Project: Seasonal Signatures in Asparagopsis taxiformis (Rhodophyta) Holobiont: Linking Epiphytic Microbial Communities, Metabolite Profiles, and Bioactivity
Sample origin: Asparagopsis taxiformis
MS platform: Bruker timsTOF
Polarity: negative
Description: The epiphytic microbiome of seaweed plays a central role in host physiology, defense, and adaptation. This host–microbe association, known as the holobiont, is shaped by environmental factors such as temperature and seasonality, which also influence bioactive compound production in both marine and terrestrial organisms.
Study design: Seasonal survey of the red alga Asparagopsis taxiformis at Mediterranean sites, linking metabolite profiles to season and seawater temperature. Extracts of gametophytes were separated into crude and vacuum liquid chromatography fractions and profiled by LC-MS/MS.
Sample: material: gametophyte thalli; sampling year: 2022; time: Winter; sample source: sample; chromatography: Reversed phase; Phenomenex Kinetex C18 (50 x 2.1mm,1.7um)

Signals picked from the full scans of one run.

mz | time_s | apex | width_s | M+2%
395.3176 | 580 | 1.4e4 | 8 | -
720.2952 | 580 | 9.4e3 | 11 | -
602.4487 | 580 | 8.9e3 | 9 | -
701.4464 | 580 | 5.5e3 | 9 | -
561.4207 | 582 | 4.7e4 | 8 | 11
817.5142 | 582 | 1.0e4 | 8 | -
295.2649 | 584 | 1.1e5 | 11 | 3
605.4466 | 584 | 1.1e4 | 9 | -
779.4991 | 586 | 6.4e4 | 8 | -
867.5310 | 586 | 2.0e4 | 6 | 24
616.4624 | 588 | 2.2e4 | 8 | -
369.3014 | 588 | 2.1e4 | 9 | -
614.4833 | 590 | 9.5e3 | 8 | -
628.4634 | 590 | 6.7e3 | 8 | -
805.5138 | 590 | 6.5e3 | 8 | -
575.4358 | 592 | 8.8e4 | 8 | 11
796.4056 | 592 | 1.9e4 | 8 | -
587.4362 | 592 | 6.6e3 | 11 | -
509.2621 | 592 | 5.5e3 | 130 | -
339.3275 | 593 | 9.2e4 | 9 | 3
812.4022 | 593 | 5.9e3 | 11 | -
658.2785 | 595 | 7.1e4 | 11 | 4
672.2939 | 595 | 2.3e4 | 11 | -
391.0219 | 595 | 9.5e3 | 13 | -
693.4728 | 595 | 5.9e3 | 11 | -
488.2580 | 595 | 4.8e3 | 9 | -
283.2649 | 597 | 1.8e6 | 7 | 2
793.5150 | 597 | 8.7e5 | 5 | 15
686.3097 | 597 | 4.4e5 | 15 | 5
700.3254 | 597 | 1.5e5 | 13 | 6
613.5608 | 597 | 4.9e4 | 7 | -
312.2917 | 597 | 2.8e4 | 17 | -
516.2892 | 597 | 2.2e4 | 13 | -
640.3041 | 597 | 2.1e4 | 13 | -
476.2768 | 597 | 1.0e4 | 13 | -
757.6575 | 597 | 9.9e3 | 7 | -
496.2829 | 597 | 8.6e3 | 15 | -
556.3020 | 597 | 7.4e3 | 15 | -
680.3190 | 597 | 6.6e3 | 13 | -
666.3038 | 597 | 6.3e3 | 17 | -
332.2977 | 597 | 6.1e3 | 15 | -
668.4935 | 597 | 5.4e3 | 9 | -
405.0374 | 597 | 5.4e3 | 13 | -
819.5307 | 601 | 5.7e4 | 7 | 16
656.4941 | 601 | 2.9e4 | 8 | -
383.3538 | 601 | 2.7e4 | 9 | -
365.3433 | 601 | 1.7e4 | 11 | -
769.5019 | 601 | 1.4e4 | 7 | -
741.5171 | 601 | 9.3e3 | 11 | -
682.5097 | 603 | 1.6e4 | 8 | -
629.4464 | 603 | 6.4e3 | 8 | -
619.4239 | 603 | 5.0e3 | 14 | -
309.2807 | 605 | 9.6e4 | 8 | 3
777.4804 | 605 | 6.9e4 | 8 | 16
763.4648 | 605 | 5.9e4 | 8 | -
719.4881 | 605 | 3.5e4 | 8 | -
813.5373 | 605 | 1.9e4 | 9 | -
589.4521 | 605 | 1.4e4 | 8 | -
717.4603 | 605 | 7.3e3 | 6 | -
827.4960 | 606 | 6.7e4 | 7 | 15
813.4806 | 606 | 5.6e4 | 7 | 16
451.2938 | 606 | 1.3e4 | 106 | -
746.5066 | 606 | 6.0e3 | 16 | -
803.4518 | 606 | 5.2e3 | 7 | -
507.4060 | 610 | 8.0e3 | 7 | -
831.5039 | 610 | 7.8e3 | 7 | -
377.2956 | 610 | 6.4e3 | 65 | -
807.5282 | 610 | 5.9e3 | 9 | -
745.5033 | 612 | 1.3e4 | 12 | -
643.4629 | 612 | 7.6e3 | 12 | -
405.2868 | 612 | 7.0e3 | 48 | -
375.2943 | 613 | 9.7e4 | 67 | -
575.4726 | 613 | 1.3e4 | 7 | -
421.8330 | 613 | 9.7e3 | 7 | -
803.4962 | 615 | 1.3e4 | 11 | -
720.2957 | 615 | 1.3e4 | 11 | -
789.4805 | 615 | 1.1e4 | 11 | -
391.3117 | 615 | 7.3e3 | 63 | -
603.4674 | 615 | 5.0e3 | 25 | -
328.2868 | 615 | 4.9e3 | 11 | -
670.5096 | 617 | 3.7e4 | 7 | 13
515.4151 | 617 | 2.7e4 | 7 | -
335.2965 | 617 | 1.7e4 | 7 | -
311.2963 | 619 | 1.8e4 | 7 | -
631.4621 | 619 | 9.9e3 | 15 | -
696.5249 | 619 | 7.6e3 | 11 | -
434.8404 | 621 | 9.0e3 | 5 | -
214.8353 | 621 | 8.0e3 | 71 | -
389.3099 | 622 | 1.1e5 | 67 | -
367.3588 | 622 | 1.1e5 | 15 | 4
459.3275 | 622 | 6.4e3 | 17 | -
697.6540 | 622 | 5.5e3 | 13 | -
821.5455 | 624 | 7.0e4 | 8 | 16
657.4779 | 624 | 4.8e4 | 9 | 13
330.2917 | 624 | 1.6e4 | 42 | -
847.5610 | 624 | 9.0e3 | 8 | -
683.4939 | 626 | 2.3e4 | 9 | 14
607.4229 | 626 | 1.0e4 | 8 | -
621.4385 | 626 | 8.0e3 | 8 | -
897.5379 | 626 | 4.8e3 | 21 | -
686.3099 | 628 | 2.2e5 | 13 | 6
700.3253 | 628 | 7.2e4 | 13 | 6
376.2971 | 628 | 2.8e4 | 67 | -
323.2968 | 628 | 7.5e3 | 11 | -
519.3915 | 630 | 5.0e5 | 100 | 12
687.5795 | 630 | 2.1e5 | 80 | 21
829.5118 | 630 | 2.1e5 | 8 | 14
815.4961 | 630 | 2.0e5 | 8 | 16
765.4812 | 630 | 1.7e5 | 9 | 14
779.4961 | 630 | 1.6e5 | 9 | 13
617.4834 | 630 | 1.0e5 | 84 | 22
449.2951 | 630 | 5.8e4 | 108 | -
579.3585 | 630 | 4.2e4 | 99 | 20
297.2807 | 630 | 4.0e4 | 8 | -
785.6707 | 630 | 3.0e4 | 80 | -
805.4673 | 630 | 2.1e4 | 8 | 43
769.4911 | 630 | 1.7e4 | 8 | -
755.4520 | 630 | 1.6e4 | 8 | 40
831.6762 | 630 | 1.5e4 | 84 | 34
663.4889 | 630 | 1.1e4 | 85 | 23
787.6736 | 630 | 9.1e3 | 78 | -
547.4229 | 630 | 8.8e3 | 99 | -
723.4558 | 630 | 6.8e3 | 83 | -
516.2890 | 630 | 6.6e3 | 15 | -
525.3112 | 630 | 5.7e3 | 101 | -
645.4784 | 632 | 8.4e4 | 8 | 11
699.4241 | 632 | 1.2e4 | 8 | -
687.4888 | 634 | 2.8e5 | 8 | 13
671.4940 | 634 | 5.7e4 | 9 | 14
329.2889 | 636 | 6.4e4 | 39 | -
668.3195 | 636 | 2.6e4 | 9 | -
216.8334 | 636 | 1.5e4 | 73 | -
564.4644 | 636 | 1.2e4 | 8 | -
682.3349 | 636 | 9.6e3 | 11 | -
837.5379 | 638 | 2.3e4 | 26 | 20
851.5533 | 638 | 1.8e4 | 25 | 19
791.5321 | 638 | 1.3e4 | 23 | -
218.8313 | 638 | 8.6e3 | 105 | -
832.3251 | 638 | 4.7e3 | 28 | -
845.4113 | 639 | 1.2e4 | 8 | -
720.2954 | 639 | 9.3e3 | 13 | -
659.4935 | 641 | 3.9e4 | 13 | 12
841.5114 | 641 | 2.8e4 | 8 | 18
855.5276 | 641 | 2.5e4 | 8 | 21
435.8485 | 641 | 1.3e4 | 9 | -
791.4974 | 641 | 1.3e4 | 13 | -
715.6105 | 641 | 1.1e4 | 82 | -
805.5116 | 641 | 1.1e4 | 11 | -
818.3091 | 641 | 5.6e3 | 30 | -
991.3851 | 641 | 5.3e3 | 15 | 42
769.5480 | 643 | 1.3e5 | 15 | 14
326.2708 | 643 | 3.5e4 | 9 | -
112.9858 | 643 | 2.6e4 | 52 | -
759.5612 | 643 | 2.4e4 | 8 | -
736.2900 | 643 | 1.4e4 | 11 | -
344.2810 | 643 | 7.3e3 | 11 | -
841.5680 | 643 | 7.2e3 | 8 | -
695.4289 | 643 | 6.8e3 | 8 | -
977.3692 | 643 | 6.6e3 | 9 | 44
282.2809 | 643 | 5.6e3 | 13 | -
395.3899 | 645 | 9.6e3 | 21 | -
869.5038 | 645 | 6.0e3 | 15 | -
549.3843 | 645 | 5.6e3 | 82 | -
126.9052 | 647 | 3.4e5 | 91 | -
721.5032 | 647 | 3.8e4 | 9 | 15
786.6735 | 647 | 2.0e4 | 77 | -
162.9827 | 647 | 1.6e4 | 8 | -
849.3613 | 647 | 1.0e4 | 8 | -
196.9108 | 647 | 5.6e3 | 67 | -
747.5193 | 649 | 4.6e4 | 9 | 12
713.4395 | 649 | 1.4e4 | 9 | -
397.3330 | 649 | 8.6e3 | 8 | -
935.4089 | 649 | 7.9e3 | 9 | 50
773.5348 | 651 | 1.4e5 | 8 | 12
939.4339 | 651 | 7.4e3 | 8 | -
491.3233 | 651 | 5.6e3 | 11 | -
336.3278 | 653 | 8.1e4 | 8 | -
802.5252 | 653 | 3.5e4 | 8 | -
611.4094 | 653 | 2.9e4 | 6 | -
773.5750 | 653 | 2.6e4 | 11 | -
396.3492 | 653 | 1.4e4 | 8 | -
575.4328 | 653 | 8.7e3 | 8 | -
860.4607 | 653 | 7.8e3 | 34 | -
681.4135 | 653 | 6.6e3 | 11 | -
795.5635 | 653 | 6.5e3 | 13 | -
875.5930 | 655 | 2.0e5 | 8 | 19
621.4383 | 655 | 1.6e5 | 8 | 10
635.4539 | 655 | 1.0e5 | 8 | 10
685.5093 | 655 | 1.8e4 | 8 | -
862.4582 | 655 | 5.1e3 | 39 | 29
654.3034 | 656 | 5.5e4 | 9 | -
484.3065 | 656 | 3.3e4 | 8 | -
843.5479 | 656 | 2.8e4 | 13 | -
831.5264 | 656 | 2.4e4 | 15 | 54
857.5640 | 656 | 2.0e4 | 9 | 17
818.5147 | 656 | 1.6e4 | 15 | -
462.3595 | 656 | 1.2e4 | 8 | -
797.5445 | 656 | 5.9e3 | 8 | -
170.8453 | 656 | 5.2e3 | 63 | -
835.5206 | 656 | 5.2e3 | 11 | -
